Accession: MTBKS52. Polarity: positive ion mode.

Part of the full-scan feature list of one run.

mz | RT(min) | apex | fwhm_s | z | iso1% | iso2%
448.100 | 4.74 | 6.1e1 | 4 | - | - | -
158.000 | 4.74 | 1.6e1 | 4 | - | - | -
339.071 | 4.75 | 6.9e1 | 3 | - | - | -
595.168 | 4.75 | 5.6e1 | 7 | - | - | -
110.017 | 4.75 | 1.3e1 | 12 | - | - | -
625.177 | 4.76 | 2.4e1 | 5 | 1 | 30 | -
100.509 | 4.76 | 1.4e1 | 9 | - | - | -
787.197 | 4.77 | 1.6e1 | 4 | - | - | -
322.068 | 4.79 | 1.6e1 | 3 | - | - | -
112.959 | 4.80 | 1.7e1 | 6 | - | - | -
365.185 | 4.80 | 1.1e1 | 3 | - | - | -
578.158 | 4.83 | 1.8e1 | 5 | - | - | -
111.981 | 4.84 | 2.0e1 | 12 | - | - | -
114.971 | 4.84 | 1.3e1 | 17 | - | - | -
186.959 | 4.85 | 3.7e1 | 5 | - | - | -
856.157 | 4.85 | 3.1e1 | 3 | - | - | -
802.504 | 4.85 | 1.5e1 | 4 | - | - | -
859.151 | 4.85 | 1.1e1 | 3 | - | - | -
833.209 | 4.85 | 4.8e1 | 2 | - | - | -
800.212 | 4.85 | 4.0e1 | 3 | - | - | -
147.043 | 4.85 | 3.1e1 | 3 | - | - | -
679.089 | 4.85 | 3.0e1 | 4 | - | - | -
177.054 | 4.86 | 7.3e1 | 5 | - | - | -
428.568 | 4.86 | 1.3e1 | 4 | - | - | -
1625.327 | 4.87 | 2.7e1 | 3 | - | - | -
1624.344 | 4.87 | 2.5e1 | 3 | - | - | -
826.146 | 4.88 | 3.3e1 | 2 | - | - | -
413.065 | 4.88 | 2.7e1 | 2 | - | - | -
776.195 | 4.88 | 1.8e1 | 4 | - | - | -
110.016 | 4.88 | 1.3e1 | 3 | - | - | -
648.074 | 4.89 | 2.8e1 | 3 | - | - | -
1594.335 | 4.89 | 2.5e1 | 3 | - | - | -
827.136 | 4.90 | 2.7e1 | 4 | - | - | -
385.130 | 4.90 | 3.7e1 | 3 | - | - | -
347.075 | 4.91 | 5.3e1 | 3 | - | - | -
596.171 | 4.91 | 2.8e1 | 5 | - | - | -
677.166 | 4.91 | 2.2e1 | 4 | - | - | -
111.984 | 4.91 | 2.2e1 | 11 | - | - | -
114.967 | 4.91 | 1.4e1 | 6 | - | - | -
624.277 | 4.92 | 2.1e1 | 9 | - | - | -
515.154 | 4.95 | 5.8e1 | 2 | - | - | -
273.168 | 4.95 | 1.3e1 | 4 | - | - | -
182.188 | 4.96 | 3.7e1 | 4 | - | - | -
314.279 | 4.96 | 2.8e1 | 3 | - | - | -
182.964 | 4.96 | 1.6e1 | 3 | - | - | -
112.016 | 4.97 | 2.1e1 | 12 | - | - | -
845.192 | 4.98 | 1.2e1 | 3 | - | - | -
700.182 | 5.00 | 5.4e1 | 2 | - | - | -
186.953 | 5.00 | 3.6e1 | 8 | - | - | -
112.958 | 5.01 | 1.9e1 | 8 | - | - | -
100.509 | 5.01 | 1.3e1 | 9 | - | - | -
158.004 | 5.02 | 1.6e1 | 5 | - | - | -
642.185 | 5.03 | 3.4e1 | 3 | - | - | -
156.968 | 5.03 | 1.3e1 | 6 | - | - | -
569.306 | 5.04 | 2.8e1 | 3 | - | - | -
117.934 | 5.05 | 1.2e1 | 6 | - | - | -
801.207 | 5.07 | 1.8e1 | 4 | - | - | -
110.014 | 5.07 | 1.3e1 | 3 | - | - | -
347.087 | 5.08 | 1.3e1 | 5 | - | - | -
186.958 | 5.09 | 3.9e1 | 4 | - | - | -
594.271 | 5.09 | 2.4e1 | 4 | - | - | -
627.176 | 5.12 | 2.8e1 | 3 | - | - | -
115.962 | 5.12 | 1.5e1 | 14 | - | - | -
141.960 | 5.12 | 4.9e1 | 13 | - | - | -
111.983 | 5.12 | 1.8e1 | 9 | - | - | -
569.187 | 5.13 | 5.4e1 | 2 | - | - | -
130.966 | 5.14 | 6.9e1 | 63 | - | - | -
787.197 | 5.14 | 4.9e1 | 4 | - | - | -
133.100 | 5.14 | 1.8e1 | 3 | - | - | -
191.142 | 5.15 | 2.1e1 | 5 | - | - | -
186.954 | 5.16 | 4.4e1 | 4 | - | - | -
158.004 | 5.16 | 1.4e1 | 6 | - | - | -
639.192 | 5.18 | 5.2e1 | 4 | - | - | -
550.246 | 5.18 | 1.9e1 | 3 | - | - | -
114.974 | 5.18 | 1.5e1 | 8 | - | - | -
128.951 | 5.20 | 5.9e1 | 53 | - | - | -
115.966 | 5.20 | 1.7e1 | 7 | - | - | -
550.235 | 5.21 | 3.4e1 | 3 | - | - | -
112.959 | 5.23 | 1.7e1 | 6 | - | - | -
801.231 | 5.23 | 1.6e1 | 3 | - | - | -
169.977 | 5.23 | 1.2e1 | 5 | - | - | -
105.034 | 5.24 | 3.7e1 | 3 | - | - | -
772.244 | 5.24 | 1.1e1 | 4 | - | - | -
110.016 | 5.25 | 1.8e1 | 3 | - | - | -
115.962 | 5.25 | 1.4e1 | 6 | - | - | -
891.177 | 5.26 | 3.9e1 | 3 | - | - | -
154.989 | 5.26 | 1.1e1 | 3 | - | - | -
857.174 | 5.27 | 1.3e1 | 4 | - | - | -
526.134 | 5.29 | 1.4e1 | 2 | - | - | -
592.051 | 5.29 | 6.9e1 | 4 | - | - | -
829.167 | 5.29 | 4.3e1 | 2 | - | - | -
1530.294 | 5.29 | 4.2e1 | 4 | - | - | -
1007.226 | 5.29 | 3.6e1 | 4 | - | - | -
508.118 | 5.29 | 1.8e1 | 3 | - | - | -
1017.243 | 5.29 | 1.6e1 | 3 | - | - | -
633.069 | 5.30 | 3.2e1 | 3 | - | - | -
757.190 | 5.31 | 4.4e1 | 4 | 1 | 39 | -
525.122 | 5.31 | 4.2e1 | 5 | - | - | -
496.146 | 5.32 | 7.1e1 | 5 | - | - | -
558.078 | 5.34 | 1.8e1 | 3 | - | - | -
846.216 | 5.34 | 3.9e1 | 4 | - | - | -
191.144 | 5.35 | 1.1e1 | 3 | - | - | -
520.231 | 5.40 | 4.7e1 | 4 | - | - | -
113.964 | 5.43 | 7.2e1 | 70 | - | - | -
522.226 | 5.43 | 1.2e1 | 4 | - | - | -
100.508 | 5.44 | 1.6e1 | 20 | - | - | -
159.959 | 5.45 | 1.8e1 | 3 | - | - | -
491.112 | 5.46 | 3.0e1 | 5 | - | - | -
112.959 | 5.46 | 1.9e1 | 4 | - | - | -
681.170 | 5.48 | 1.3e1 | 5 | - | - | -
175.147 | 5.49 | 1.5e1 | 3 | - | - | -
115.967 | 5.50 | 1.8e1 | 4 | - | - | -
159.964 | 5.50 | 1.4e1 | 5 | - | - | -
145.928 | 5.51 | 1.7e1 | 4 | - | - | -
746.192 | 5.52 | 1.5e1 | 4 | - | - | -
111.979 | 5.53 | 2.2e1 | 10 | - | - | -
491.120 | 5.53 | 1.5e1 | 5 | - | - | -
759.202 | 5.54 | 4.2e1 | 3 | - | - | -
114.972 | 5.55 | 1.9e1 | 7 | - | - | -
171.994 | 5.56 | 1.6e1 | 10 | - | - | -
801.224 | 5.56 | 5.6e1 | 5 | - | - | -
715.184 | 5.56 | 2.8e1 | 4 | - | - | -
110.019 | 5.56 | 1.7e1 | 13 | - | - | -
328.289 | 5.58 | 1.3e1 | 3 | - | - | -
184.981 | 5.60 | 1.5e1 | 4 | - | - | -
100.506 | 5.61 | 1.3e1 | 3 | - | - | -
112.018 | 5.62 | 2.4e1 | 6 | - | - | -
156.965 | 5.62 | 1.8e1 | 3 | - | - | -
128.951 | 5.63 | 6.5e1 | 12 | - | - | -
186.957 | 5.63 | 5.2e1 | 27 | - | - | -
719.215 | 5.64 | 6.6e1 | 4 | - | - | -
114.973 | 5.64 | 1.4e1 | 3 | - | - | -
110.018 | 5.67 | 2.2e1 | 23 | - | - | -
100.509 | 5.67 | 1.6e1 | 19 | - | - | -
157.998 | 5.68 | 2.0e1 | 8 | - | - | -
184.990 | 5.68 | 1.2e1 | 5 | - | - | -
128.948 | 5.70 | 5.3e1 | 8 | - | - | -
568.165 | 5.70 | 1.3e1 | 3 | - | - | -
579.136 | 5.72 | 3.5e1 | 3 | - | - | -
156.969 | 5.72 | 1.4e1 | 7 | - | - | -
771.207 | 5.75 | 6.0e1 | 5 | - | - | -
112.013 | 5.75 | 2.4e1 | 6 | - | - | -
112.957 | 5.75 | 2.3e1 | 3 | - | - | -
115.965 | 5.75 | 1.9e1 | 2 | - | - | -
169.978 | 5.75 | 1.6e1 | 5 | - | - | -
186.960 | 5.76 | 4.8e1 | 3 | - | - | -
171.989 | 5.76 | 1.7e1 | 4 | - | - | -
139.986 | 5.76 | 1.6e1 | 9 | - | - | -
115.962 | 5.80 | 2.3e1 | 11 | - | - | -
114.972 | 5.80 | 1.3e1 | 5 | - | - | -
143.960 | 5.81 | 1.3e1 | 9 | - | - | -
114.969 | 5.83 | 1.2e1 | 5 | - | - | -
141.958 | 5.84 | 5.4e1 | 16 | - | - | -
111.984 | 5.85 | 2.4e1 | 15 | - | - | -
210.022 | 5.85 | 1.5e1 | 3 | - | - | -
115.968 | 5.85 | 1.3e1 | 4 | - | - | -
1548.481 | 5.86 | 1.9e1 | 5 | - | - | -
156.970 | 5.86 | 1.6e1 | 3 | - | - | -
139.039 | 5.89 | 3.1e1 | 4 | - | - | -
112.015 | 5.90 | 3.1e1 | 30 | - | - | -
110.020 | 5.91 | 1.4e1 | 7 | - | - | -
130.969 | 5.92 | 6.1e1 | 6 | - | - | -
717.197 | 5.94 | 2.4e1 | 4 | - | - | -
112.963 | 5.95 | 1.7e1 | 4 | - | - | -
689.194 | 5.95 | 1.7e1 | 2 | - | - | -
159.962 | 5.96 | 2.0e1 | 9 | - | - | -
745.202 | 5.97 | 3.0e1 | 4 | - | - | -
112.957 | 5.98 | 2.1e1 | 9 | - | - | -
211.134 | 6.00 | 6.6e1 | 4 | - | - | -
171.992 | 6.00 | 1.7e1 | 9 | - | - | -
186.957 | 6.01 | 4.8e1 | 14 | - | - | -
141.959 | 6.04 | 5.0e1 | 10 | - | - | -
469.108 | 6.04 | 2.7e1 | 2 | - | - | -
699.177 | 6.05 | 3.2e1 | 3 | - | - | -
171.995 | 6.05 | 2.3e1 | 3 | - | - | -
145.930 | 6.05 | 2.0e1 | 4 | - | - | -
115.967 | 6.06 | 2.4e1 | 3 | - | - | -
100.509 | 6.06 | 1.3e1 | 4 | - | - | -
659.200 | 6.09 | 4.2e1 | 6 | - | - | -
100.505 | 6.09 | 1.4e1 | 8 | - | - | -
527.148 | 6.10 | 2.1e1 | 5 | - | - | -
110.017 | 6.11 | 2.3e1 | 5 | - | - | -
128.952 | 6.16 | 7.2e1 | 39 | - | - | -
112.956 | 6.16 | 1.9e1 | 9 | - | - | -
114.973 | 6.16 | 1.7e1 | 2 | - | - | -
111.986 | 6.19 | 2.6e1 | 4 | - | - | -
149.951 | 6.19 | 1.8e1 | 6 | - | - | -
158.002 | 6.21 | 1.2e1 | 6 | - | - | -
659.188 | 6.22 | 1.3e1 | 3 | - | - | -
171.989 | 6.24 | 1.7e1 | 11 | - | - | -
115.075 | 6.24 | 1.6e1 | 4 | - | - | -
316.160 | 6.27 | 3.0e1 | 4 | - | - | -
114.965 | 6.27 | 1.5e1 | 4 | - | - | -
287.052 | 6.27 | 6.7e1 | 3 | - | - | -
689.207 | 6.28 | 4.1e1 | 5 | - | - | -
154.991 | 6.28 | 1.9e1 | 6 | - | - | -
112.012 | 6.30 | 3.1e1 | 6 | - | - | -
301.250 | 6.31 | 2.0e1 | 5 | - | - | -
117.955 | 6.32 | 1.5e1 | 5 | - | - | -
643.354 | 6.32 | 1.1e1 | 4 | - | - | -
